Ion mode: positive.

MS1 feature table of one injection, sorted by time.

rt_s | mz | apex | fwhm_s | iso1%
745 | 753.269 | 5.4e1 | 8 | -
745 | 245.876 | 5.2e1 | 19 | -
745 | 645.227 | 4.7e1 | 20 | -
746 | 655.266 | 1.8e2 | 21 | -
746 | 641.269 | 1.5e2 | 15 | -
746 | 706.254 | 7.3e1 | 5 | -
746 | 615.412 | 6.0e1 | 7 | -
746 | 704.260 | 5.3e1 | 4 | -
747 | 383.250 | 7.1e1 | 21 | -
747 | 672.261 | 1.1e2 | 4 | -
747 | 243.882 | 9.8e1 | 5 | -
748 | 642.256 | 8.3e1 | 4 | -
748 | 653.251 | 7.2e1 | 13 | -
748 | 681.243 | 4.3e1 | 8 | 70
748 | 140.989 | 9.4e1 | 6 | -
748 | 936.365 | 4.6e1 | 9 | -
749 | 670.250 | 5.9e1 | 10 | -
749 | 219.989 | 5.6e1 | 11 | -
749 | 753.285 | 4.6e1 | 5 | -
749 | 654.257 | 5.4e1 | 9 | -
749 | 631.395 | 4.4e1 | 4 | -
750 | 720.242 | 5.0e1 | 5 | -
750 | 707.237 | 1.7e2 | 5 | -
750 | 690.233 | 1.3e2 | 5 | -
750 | 381.077 | 4.5e1 | 7 | -
751 | 676.226 | 1.6e2 | 15 | 60
751 | 660.221 | 1.1e2 | 20 | 52
751 | 719.251 | 8.7e1 | 11 | -
751 | 709.220 | 8.5e1 | 9 | -
751 | 701.232 | 8.1e1 | 5 | -
751 | 285.166 | 6.6e1 | 9 | -
751 | 643.244 | 5.5e1 | 11 | -
751 | 725.218 | 5.1e1 | 8 | -
751 | 691.221 | 1.7e2 | 6 | -
751 | 641.276 | 1.5e2 | 12 | -
751 | 686.250 | 8.7e1 | 9 | -
751 | 685.245 | 7.5e1 | 14 | -
751 | 739.211 | 6.5e1 | 13 | -
751 | 616.402 | 5.5e1 | 4 | -
751 | 531.340 | 4.3e1 | 7 | -
752 | 706.267 | 6.0e1 | 4 | -
752 | 935.371 | 5.6e1 | 4 | -
752 | 631.402 | 4.6e1 | 11 | -
752 | 669.254 | 9.5e1 | 5 | -
752 | 245.883 | 4.7e1 | 4 | -
752 | 753.270 | 4.3e1 | 4 | -
753 | 653.260 | 7.0e1 | 7 | -
753 | 704.247 | 6.0e1 | 8 | -
753 | 617.416 | 4.4e1 | 12 | -
753 | 410.271 | 6.0e1 | 6 | -
753 | 140.996 | 5.4e1 | 3 | -
754 | 613.415 | 8.2e1 | 4 | -
754 | 219.986 | 5.0e1 | 15 | -
755 | 687.271 | 1.1e2 | 7 | -
755 | 685.264 | 4.2e1 | 2 | -
756 | 276.049 | 8.6e1 | 12 | 21
756 | 407.247 | 5.2e1 | 5 | -
759 | 279.155 | 1.0e2 | 21 | -
759 | 531.354 | 6.0e1 | 9 | -
760 | 383.158 | 1.6e2 | 26 | -
760 | 707.297 | 7.8e1 | 3 | -
760 | 691.392 | 7.7e1 | 3 | -
760 | 479.198 | 7.5e1 | 27 | 40
760 | 407.253 | 5.4e1 | 25 | -
760 | 731.389 | 1.5e2 | 26 | 51
760 | 547.357 | 1.2e2 | 24 | 42
760 | 557.378 | 1.1e2 | 23 | -
760 | 726.434 | 1.1e2 | 26 | 66
760 | 641.286 | 7.7e1 | 3 | -
760 | 621.267 | 6.6e1 | 8 | -
760 | 804.333 | 4.6e1 | 8 | -
760 | 706.285 | 4.2e1 | 5 | -
761 | 384.159 | 8.0e1 | 14 | -
761 | 140.993 | 7.6e1 | 7 | -
761 | 205.083 | 5.7e1 | 15 | -
761 | 688.278 | 5.2e1 | 6 | -
761 | 489.349 | 4.5e1 | 7 | -
761 | 383.659 | 6.8e1 | 7 | -
761 | 691.403 | 6.8e1 | 7 | 57
762 | 478.197 | 1.1e2 | 29 | 65
762 | 461.317 | 8.4e1 | 10 | -
762 | 530.349 | 1.4e2 | 26 | -
763 | 469.272 | 1.4e2 | 27 | 30
763 | 675.276 | 6.1e1 | 5 | -
763 | 727.430 | 5.8e1 | 12 | 54
763 | 581.413 | 5.6e1 | 7 | -
763 | 615.410 | 6.3e1 | 5 | -
764 | 441.204 | 4.5e1 | 10 | -
765 | 408.258 | 1.6e2 | 39 | -
765 | 703.270 | 5.3e1 | 18 | -
765 | 688.270 | 4.9e1 | 9 | -
765 | 410.269 | 8.9e1 | 30 | -
765 | 383.660 | 5.8e1 | 19 | -
766 | 706.276 | 4.2e1 | 8 | -
766 | 707.290 | 9.5e1 | 9 | -
766 | 687.274 | 8.3e1 | 8 | -
766 | 686.279 | 4.3e1 | 8 | -
767 | 243.880 | 1.1e2 | 37 | -
767 | 140.990 | 9.3e1 | 8 | -
767 | 285.164 | 6.1e1 | 9 | -
767 | 641.281 | 7.6e1 | 6 | -
767 | 691.397 | 7.2e1 | 8 | -
767 | 743.465 | 6.4e1 | 11 | -
767 | 708.302 | 4.6e1 | 3 | -
768 | 689.272 | 1.5e2 | 18 | 42
768 | 743.453 | 6.7e1 | 5 | 55
768 | 617.411 | 4.6e1 | 5 | -
768 | 461.317 | 8.5e1 | 15 | -
768 | 677.388 | 5.1e1 | 5 | -
769 | 597.409 | 8.7e1 | 9 | -
769 | 615.410 | 8.5e1 | 5 | -
769 | 478.696 | 6.1e1 | 5 | -
769 | 145.952 | 8.6e1 | 12 | -
769 | 828.499 | 8.3e1 | 6 | 64
769 | 851.410 | 4.7e1 | 6 | -
770 | 661.396 | 7.2e1 | 15 | -
770 | 775.457 | 6.6e1 | 11 | 52
770 | 817.463 | 6.3e1 | 11 | 60
770 | 740.440 | 5.0e1 | 10 | -
770 | 425.189 | 4.8e1 | 6 | 53
770 | 849.420 | 5.8e1 | 7 | -
770 | 517.351 | 5.6e1 | 17 | 44
771 | 741.443 | 8.2e1 | 4 | -
771 | 811.329 | 5.2e1 | 8 | -
771 | 297.068 | 4.8e1 | 13 | -
771 | 832.439 | 4.7e1 | 5 | -
771 | 706.286 | 4.8e1 | 5 | -
772 | 631.403 | 6.5e1 | 7 | -
772 | 616.407 | 5.8e1 | 8 | -
772 | 747.364 | 5.7e1 | 19 | 57
772 | 740.432 | 4.9e1 | 5 | -
772 | 641.434 | 4.5e1 | 6 | -
772 | 819.477 | 4.3e1 | 9 | -
773 | 478.701 | 6.1e1 | 8 | -
773 | 499.332 | 5.2e1 | 15 | -
773 | 721.272 | 4.9e1 | 13 | -
773 | 600.415 | 4.5e1 | 9 | -
773 | 625.437 | 4.3e1 | 17 | -
773 | 758.464 | 4.3e1 | 5 | -
774 | 661.406 | 5.2e1 | 4 | -
774 | 649.399 | 4.2e1 | 14 | -
774 | 599.416 | 8.1e1 | 21 | -
774 | 503.336 | 5.2e1 | 3 | -
775 | 641.276 | 8.8e1 | 2 | -
775 | 613.407 | 8.5e1 | 6 | -
775 | 581.409 | 8.4e1 | 23 | -
775 | 829.484 | 6.0e1 | 3 | 45
775 | 543.361 | 4.6e1 | 7 | -
775 | 828.500 | 7.9e1 | 16 | -
775 | 621.263 | 7.5e1 | 17 | -
775 | 140.994 | 6.8e1 | 10 | -
775 | 511.332 | 5.1e1 | 13 | -
775 | 622.278 | 4.8e1 | 4 | -
776 | 727.443 | 6.2e1 | 9 | -
776 | 691.393 | 8.0e1 | 7 | -
776 | 817.475 | 6.0e1 | 3 | -
776 | 186.979 | 5.9e1 | 10 | -
777 | 531.351 | 5.1e1 | 3 | -
777 | 688.273 | 4.3e1 | 7 | -
777 | 641.283 | 1.1e2 | 2 | -
777 | 621.271 | 7.9e1 | 6 | -
777 | 741.446 | 7.5e1 | 6 | -
777 | 732.387 | 7.5e1 | 11 | -
777 | 384.159 | 7.2e1 | 6 | -
777 | 743.461 | 6.1e1 | 13 | -
777 | 691.280 | 5.2e1 | 9 | -
777 | 579.393 | 4.6e1 | 3 | -
778 | 811.342 | 6.0e1 | 7 | -
778 | 815.446 | 8.5e1 | 9 | -
778 | 703.275 | 4.5e1 | 6 | -
779 | 410.274 | 7.4e1 | 6 | -
779 | 706.282 | 4.4e1 | 6 | -
779 | 671.260 | 1.0e2 | 3 | -
779 | 623.282 | 1.0e2 | 8 | 39
779 | 515.337 | 8.9e1 | 8 | -
779 | 659.276 | 6.2e1 | 5 | -
779 | 391.267 | 5.0e1 | 27 | -
780 | 691.403 | 6.8e1 | 5 | 66
780 | 811.329 | 6.9e1 | 3 | -
780 | 723.285 | 4.7e1 | 9 | -
780 | 113.014 | 4.4e1 | 7 | -
781 | 408.185 | 4.4e1 | 15 | -
781 | 831.441 | 6.6e1 | 7 | -
781 | 499.337 | 4.8e1 | 5 | -
782 | 140.991 | 8.6e1 | 10 | -
782 | 817.466 | 6.3e1 | 4 | -
782 | 461.321 | 5.6e1 | 5 | -
782 | 654.266 | 4.9e1 | 9 | -
782 | 760.455 | 4.8e1 | 11 | -
782 | 581.403 | 6.8e1 | 6 | -
782 | 834.450 | 4.6e1 | 6 | -
783 | 691.279 | 6.9e1 | 7 | -
783 | 849.418 | 5.9e1 | 8 | -
783 | 416.183 | 5.2e1 | 21 | -
783 | 615.404 | 8.5e1 | 23 | -
783 | 631.404 | 6.7e1 | 5 | -
784 | 759.456 | 9.6e1 | 13 | -
784 | 634.426 | 5.7e1 | 6 | -
784 | 245.877 | 5.3e1 | 24 | -
784 | 623.274 | 9.8e1 | 4 | -
784 | 753.285 | 5.8e1 | 14 | -
784 | 633.406 | 5.3e1 | 23 | -
784 | 703.268 | 4.7e1 | 4 | -
785 | 597.405 | 1.4e2 | 23 | 47
785 | 675.272 | 1.0e2 | 9 | -
785 | 614.412 | 6.4e1 | 11 | -
785 | 629.249 | 4.3e1 | 17 | -
786 | 815.437 | 6.4e1 | 7 | -
786 | 617.414 | 6.0e1 | 17 | -
786 | 676.284 | 5.4e1 | 5 | -
786 | 751.305 | 4.3e1 | 6 | 58
786 | 707.283 | 7.3e1 | 15 | -
786 | 741.457 | 6.8e1 | 3 | -
786 | 425.191 | 6.3e1 | 20 | 53
787 | 182.959 | 1.1e2 | 157 | -
787 | 642.289 | 6.3e1 | 16 | -
787 | 631.396 | 6.3e1 | 11 | -
787 | 677.380 | 6.1e1 | 8 | -
787 | 613.411 | 1.2e2 | 12 | -
787 | 515.331 | 1.1e2 | 18 | -
787 | 847.475 | 9.8e1 | 20 | 53
787 | 757.447 | 9.7e1 | 17 | 55
787 | 547.356 | 9.2e1 | 18 | -
787 | 775.455 | 7.8e1 | 15 | 58
787 | 599.409 | 6.6e1 | 12 | -
787 | 579.397 | 5.3e1 | 9 | -
787 | 186.976 | 5.1e1 | 8 | -
788 | 629.429 | 9.8e1 | 22 | 46
788 | 731.395 | 5.6e1 | 3 | -
788 | 691.402 | 4.6e1 | 4 | -
788 | 407.256 | 4.2e1 | 5 | -
788 | 595.382 | 7.2e1 | 10 | 52
788 | 634.437 | 4.7e1 | 4 | -
788 | 641.435 | 4.7e1 | 15 | -
789 | 842.521 | 9.5e1 | 3 | -
789 | 691.288 | 7.3e1 | 8 | -
789 | 353.262 | 1.8e2 | 22 | -
789 | 101.963 | 5.6e1 | 10 | -
790 | 243.881 | 1.1e2 | 57 | -
790 | 692.277 | 4.7e1 | 12 | -
790 | 245.879 | 5.4e1 | 5 | -
791 | 354.267 | 5.5e1 | 19 | -
791 | 624.277 | 4.8e1 | 13 | -
791 | 634.424 | 4.6e1 | 6 | -
792 | 675.261 | 9.3e1 | 6 | -
792 | 431.188 | 4.3e1 | 6 | -
792 | 848.488 | 4.3e1 | 12 | -
793 | 149.022 | 8.3e1 | 124 | -
793 | 723.282 | 6.1e1 | 9 | -
793 | 669.262 | 4.6e1 | 6 | -
794 | 622.269 | 1.3e2 | 21 | -
794 | 441.216 | 8.7e1 | 7 | -
794 | 815.447 | 5.4e1 | 6 | -
794 | 599.413 | 5.9e1 | 5 | -
794 | 719.283 | 4.2e1 | 14 | -
795 | 753.270 | 1.5e2 | 20 | 45
795 | 721.273 | 7.3e1 | 7 | 58
795 | 731.387 | 5.0e1 | 15 | -
796 | 623.274 | 1.3e2 | 12 | -
796 | 441.213 | 9.2e1 | 23 | -
796 | 393.271 | 7.6e1 | 19 | -
796 | 515.339 | 6.0e1 | 7 | -
796 | 676.270 | 4.4e1 | 5 | -
796 | 375.258 | 4.4e1 | 6 | -
796 | 392.265 | 1.1e2 | 20 | -
796 | 691.280 | 9.2e1 | 25 | -
796 | 627.448 | 8.1e1 | 6 | -
796 | 757.446 | 7.5e1 | 8 | -
796 | 614.402 | 5.4e1 | 5 | -
796 | 775.454 | 5.1e1 | 10 | -
797 | 613.402 | 7.8e1 | 3 | -
797 | 628.442 | 4.4e1 | 8 | -
798 | 669.264 | 6.0e1 | 8 | -
798 | 653.257 | 7.5e1 | 7 | -
799 | 432.195 | 7.7e1 | 20 | -
799 | 688.263 | 6.9e1 | 11 | -
799 | 723.275 | 5.3e1 | 12 | -
799 | 425.199 | 4.7e1 | 4 | -
799 | 442.211 | 4.3e1 | 10 | -
799 | 675.273 | 9.5e1 | 16 | -
799 | 186.979 | 5.4e1 | 15 | -
800 | 707.280 | 7.1e1 | 16 | -
800 | 754.274 | 7.1e1 | 15 | -
800 | 721.263 | 5.9e1 | 3 | -
801 | 690.273 | 1.2e2 | 6 | -
801 | 613.400 | 8.2e1 | 3 | -
801 | 634.411 | 5.6e1 | 5 | -
801 | 645.421 | 4.9e1 | 5 | -
801 | 433.192 | 4.5e1 | 18 | -
801 | 627.438 | 9.6e1 | 16 | -
801 | 617.406 | 8.1e1 | 6 | -
801 | 712.291 | 6.4e1 | 11 | -
802 | 848.475 | 4.6e1 | 7 | -
802 | 842.514 | 6.5e1 | 13 | 58
802 | 140.993 | 6.5e1 | 8 | -
803 | 721.268 | 7.1e1 | 9 | -
803 | 597.396 | 6.8e1 | 2 | -
803 | 728.292 | 4.7e1 | 8 | -
804 | 706.268 | 6.2e1 | 7 | -
804 | 614.413 | 7.8e1 | 5 | -
805 | 669.270 | 6.0e1 | 8 | -
806 | 627.429 | 1.5e2 | 14 | -
806 | 177.052 | 8.0e1 | 251 | -
806 | 560.397 | 7.7e1 | 3 | -
806 | 688.273 | 7.3e1 | 4 | -
806 | 659.280 | 1.1e2 | 13 | -
807 | 448.206 | 1.2e2 | 18 | 45
807 | 449.206 | 7.7e1 | 5 | 52
807 | 595.391 | 7.7e1 | 18 | 41
807 | 670.268 | 5.7e1 | 23 | -
807 | 645.429 | 7.9e1 | 12 | -
807 | 628.431 | 7.3e1 | 12 | 57
808 | 601.419 | 7.8e1 | 4 | -
808 | 688.265 | 7.8e1 | 6 | -
808 | 631.400 | 5.7e1 | 11 | -
808 | 685.267 | 5.1e1 | 5 | -
808 | 694.270 | 4.9e1 | 13 | -
808 | 471.701 | 1.1e2 | 20 | 48
808 | 140.987 | 9.1e1 | 4 | -
808 | 581.398 | 6.9e1 | 10 | -
808 | 186.980 | 5.0e1 | 9 | -
809 | 613.406 | 1.1e2 | 8 | -
809 | 632.399 | 5.1e1 | 7 | -
809 | 245.878 | 5.0e1 | 13 | -
809 | 728.282 | 4.8e1 | 12 | -
809 | 623.274 | 5.8e1 | 8 | -
809 | 573.387 | 4.8e1 | 7 | -
810 | 471.201 | 1.8e2 | 20 | 29
810 | 672.269 | 1.6e2 | 38 | -
810 | 712.287 | 6.7e1 | 14 | -
810 | 687.264 | 1.4e2 | 22 | -
810 | 701.279 | 5.0e1 | 16 | -
810 | 667.263 | 4.6e1 | 15 | -
811 | 905.478 | 1.3e2 | 21 | 50
811 | 560.389 | 9.3e1 | 9 | -
811 | 900.524 | 8.1e1 | 21 | -
811 | 703.432 | 6.7e1 | 17 | -
811 | 722.445 | 5.1e1 | 3 | -
811 | 705.272 | 1.4e2 | 34 | 49
811 | 605.263 | 5.3e1 | 7 | -
812 | 641.278 | 1.5e2 | 22 | -
812 | 542.385 | 1.3e2 | 20 | -
812 | 688.275 | 9.0e1 | 7 | -
812 | 307.219 | 5.3e1 | 10 | -
812 | 600.414 | 1.5e2 | 15 | 48
812 | 703.262 | 7.4e1 | 23 | 47
812 | 865.480 | 4.7e1 | 9 | -
812 | 985.427 | 4.4e1 | 4 | -
813 | 675.403 | 1.8e2 | 19 | 47
813 | 816.406 | 1.1e2 | 10 | -
813 | 722.864 | 7.1e1 | 14 | -
813 | 751.333 | 6.6e1 | 4 | 60
813 | 906.485 | 6.2e1 | 14 | -
813 | 383.250 | 5.3e1 | 11 | -
813 | 407.235 | 5.3e1 | 5 | -
813 | 761.461 | 5.3e1 | 7 | 34
813 | 704.425 | 4.3e1 | 6 | -
813 | 724.452 | 1.5e2 | 15 | 51
813 | 895.267 | 9.4e1 | 9 | -
813 | 797.331 | 7.7e1 | 6 | 53
813 | 787.315 | 6.7e1 | 11 | -
813 | 186.978 | 4.7e1 | 22 | -
813 | 661.258 | 4.3e1 | 6 | -
814 | 795.349 | 1.6e2 | 9 | -
814 | 817.422 | 1.1e2 | 17 | -
814 | 634.411 | 8.3e1 | 19 | -
814 | 796.334 | 7.4e1 | 4 | -
814 | 707.282 | 6.5e1 | 13 | -
814 | 897.261 | 5.9e1 | 18 | -
814 | 739.476 | 5.5e1 | 7 | -
814 | 884.560 | 5.4e1 | 6 | -
814 | 307.224 | 5.2e1 | 6 | -
814 | 281.168 | 5.1e1 | 8 | -
814 | 710.439 | 1.8e2 | 21 | -
814 | 687.273 | 1.3e2 | 4 | -
814 | 798.483 | 7.6e1 | 11 | -
814 | 631.383 | 7.5e1 | 13 | -
814 | 750.336 | 7.0e1 | 13 | -
814 | 733.388 | 6.5e1 | 13 | -
814 | 699.430 | 5.1e1 | 6 | -
814 | 896.252 | 4.8e1 | 6 | -
814 | 524.360 | 4.7e1 | 4 | -
815 | 731.369 | 1.8e2 | 18 | -
815 | 615.407 | 1.4e2 | 7 | -
815 | 281.062 | 1.2e2 | 18 | -
815 | 788.334 | 9.5e1 | 18 | -
815 | 816.904 | 8.7e1 | 14 | 66
815 | 376.663 | 8.1e1 | 7 | 27
815 | 533.362 | 6.8e1 | 19 | -
815 | 517.355 | 4.4e1 | 11 | -
815 | 677.414 | 4.4e1 | 5 | -
815 | 710.445 | 1.7e2 | 9 | 53
815 | 785.317 | 7.4e1 | 7 | -
815 | 645.431 | 7.4e1 | 9 | -
815 | 533.369 | 6.9e1 | 4 | -
815 | 487.308 | 6.2e1 | 11 | -
815 | 609.444 | 5.1e1 | 9 | 56
815 | 642.278 | 5.0e1 | 19 | -
815 | 896.266 | 5.0e1 | 12 | -
815 | 772.487 | 4.7e1 | 4 | -
